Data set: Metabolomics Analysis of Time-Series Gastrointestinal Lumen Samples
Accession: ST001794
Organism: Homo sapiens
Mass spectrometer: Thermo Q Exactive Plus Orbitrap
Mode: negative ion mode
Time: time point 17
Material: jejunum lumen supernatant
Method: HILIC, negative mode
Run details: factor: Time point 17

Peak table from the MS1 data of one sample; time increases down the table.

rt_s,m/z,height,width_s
482,71.012,1.8e5,2
482,288.156,1.1e5,3
483,259.129,4.7e5,2
483,245.113,3.7e5,2
483,243.061,1.4e5,2
483,205.064,1.1e5,3
483,353.155,7.7e4,2
483,129.018,7.6e4,4
483,173.092,6.4e5,4
483,215.066,4.1e5,2
483,185.092,3.9e5,2
483,428.140,1.6e5,3
483,418.111,1.6e5,3
483,666.346,1.0e5,4
484,116.927,3.3e5,3
484,292.129,1.1e5,3
484,65.013,8.9e4,4
484,129.018,8.7e4,1
484,116.927,3.6e5,2
484,115.919,2.5e5,10
484,208.933,2.0e5,8
484,61.987,1.8e5,2
485,370.122,1.1e5,2
485,129.018,8.8e4,1
485,392.104,8.4e4,2
485,275.053,1.5e5,5
485,210.930,8.2e4,8
486,61.987,1.7e5,2
486,359.193,1.3e5,2
486,232.924,1.0e5,9
487,371.118,4.0e5,2
487,258.145,2.8e5,3
487,325.113,1.8e5,2
488,361.090,6.1e5,3
488,274.140,3.1e5,3
488,259.129,2.6e5,2
488,132.866,2.2e5,7
488,415.145,7.6e4,3
488,61.987,1.7e5,2
488,579.190,1.5e5,2
488,116.927,3.3e5,1
489,157.010,1.5e5,12
490,116.927,3.2e5,2
490,285.106,9.2e4,3
490,316.150,9.0e4,5
490,318.166,3.2e5,4
490,403.219,2.3e5,2
490,288.156,1.4e5,4
490,308.124,8.1e4,2
490,263.106,7.9e4,3
491,227.103,1.2e5,6
492,283.113,4.9e5,2
492,133.079,2.6e5,2
492,286.132,1.7e5,2
492,188.019,1.5e5,4
492,91.058,5.3e5,3
492,276.101,2.4e5,3
492,61.987,2.2e5,4
492,201.067,1.5e5,4
492,351.100,1.0e5,4
492,442.167,1.0e5,3
492,187.107,9.5e4,4
493,364.198,3.6e5,4
493,311.097,3.5e5,2
493,161.044,3.4e5,4
493,111.018,3.0e5,3
493,235.075,2.9e5,3
493,113.023,2.5e5,2
493,346.161,2.1e5,3
493,266.036,1.3e5,4
493,75.007,1.2e5,2
493,281.113,6.7e5,2
493,185.092,6.3e5,4
493,347.074,6.2e5,4
493,129.018,3.3e5,7
493,278.998,2.4e5,3
493,140.985,2.2e5,4
493,277.992,2.0e5,4
493,119.033,1.7e5,6
493,515.208,1.6e5,2
493,173.092,1.4e5,3
493,469.166,1.1e5,2
493,274.973,1.0e5,4
493,94.979,1.0e5,4
493,87.007,1.0e5,6
493,334.023,9.3e4,4
493,459.137,8.1e4,3
493,85.028,7.4e4,4
494,353.087,6.0e5,5
494,116.927,5.1e5,4
494,92.064,4.0e5,3
494,359.193,2.2e5,3
494,650.351,1.7e5,6
494,330.166,1.6e5,3
494,573.266,1.5e5,9
494,271.090,1.4e5,3
494,438.234,1.4e5,3
494,133.049,9.7e4,7
494,448.305,7.5e4,5
494,172.956,5.4e5,15
494,196.071,4.9e5,3
494,61.987,2.6e5,4
494,274.140,2.5e5,3
494,218.962,1.5e5,5
494,329.182,9.2e4,2
494,245.077,8.7e4,3
495,248.959,1.8e5,8
495,102.955,1.3e5,4
495,237.087,1.2e5,2
495,316.947,1.1e5,7
495,298.101,1.0e5,3
495,418.111,9.1e4,3
495,180.972,8.9e4,8
496,262.086,1.8e5,2
496,267.145,7.0e5,3
496,210.930,9.9e4,9
497,116.927,4.4e5,2
497,267.095,3.4e5,3
497,132.866,2.4e5,4
497,335.083,1.6e5,3
497,65.013,1.3e5,34
497,279.098,1.2e5,3
497,242.077,1.2e5,3
498,251.076,1.1e5,3
498,318.166,4.3e5,3
498,102.955,1.4e5,6
498,543.277,1.1e5,2
499,100.932,2.9e5,2
499,277.085,2.1e5,3
499,61.987,1.9e5,2
499,221.005,8.7e4,4
499,116.927,4.3e5,4
499,208.933,2.5e5,9
499,129.018,1.8e5,1
499,298.061,1.1e5,4
499,275.053,1.7e5,3
500,268.941,9.3e4,4
500,168.942,7.9e4,5
500,61.987,1.7e5,1
500,244.959,8.0e4,5
501,78.957,5.3e5,2
501,178.971,2.7e5,4
501,110.984,7.0e5,4
501,304.150,6.3e5,3
501,132.866,2.5e5,3
501,235.075,2.5e5,3
501,129.018,2.0e5,5
501,100.932,2.6e5,2
501,127.050,9.9e4,2
502,215.103,5.1e5,4
502,244.129,4.5e5,3
502,251.076,3.9e5,2
502,316.150,2.2e5,3
502,459.137,7.4e4,3
502,428.140,3.0e5,3
502,345.177,1.3e5,6
502,360.177,8.4e4,3
502,494.127,7.4e4,3
503,123.081,6.5e5,2
503,74.023,1.7e5,2
503,418.111,6.1e5,5
503,357.103,1.0e5,4
504,484.240,5.3e5,3
504,501.193,3.4e5,3
504,347.074,3.3e5,3
504,430.155,3.3e5,2
504,100.932,3.0e5,3
504,457.229,1.5e5,3
504,138.969,8.9e4,2
504,258.978,6.9e5,4
504,235.045,4.1e5,6
504,267.145,3.7e5,4
504,129.018,2.4e5,5
504,175.023,2.4e5,6
504,252.025,1.8e5,4
504,113.023,1.7e5,7
504,506.223,1.7e5,4
504,327.077,1.3e5,4
504,157.930,9.2e4,16
504,185.946,9.0e4,25
504,435.187,8.9e4,3
504,327.166,7.9e4,11
504,74.023,4.4e5,4
504,122.074,2.3e5,2
504,308.124,9.5e4,3
504,72.008,8.7e4,4
505,264.122,4.8e5,4
505,264.009,2.0e5,4
505,75.029,1.3e5,4
505,131.033,8.5e4,7
505,274.140,6.7e5,3
505,267.098,4.3e5,3
505,182.056,1.5e5,3
505,332.109,8.9e4,4
506,110.984,4.5e5,5
506,176.008,2.1e5,7
506,186.037,6.2e5,8
506,191.068,2.4e5,8
506,292.015,1.2e5,7
506,254.025,1.0e5,8
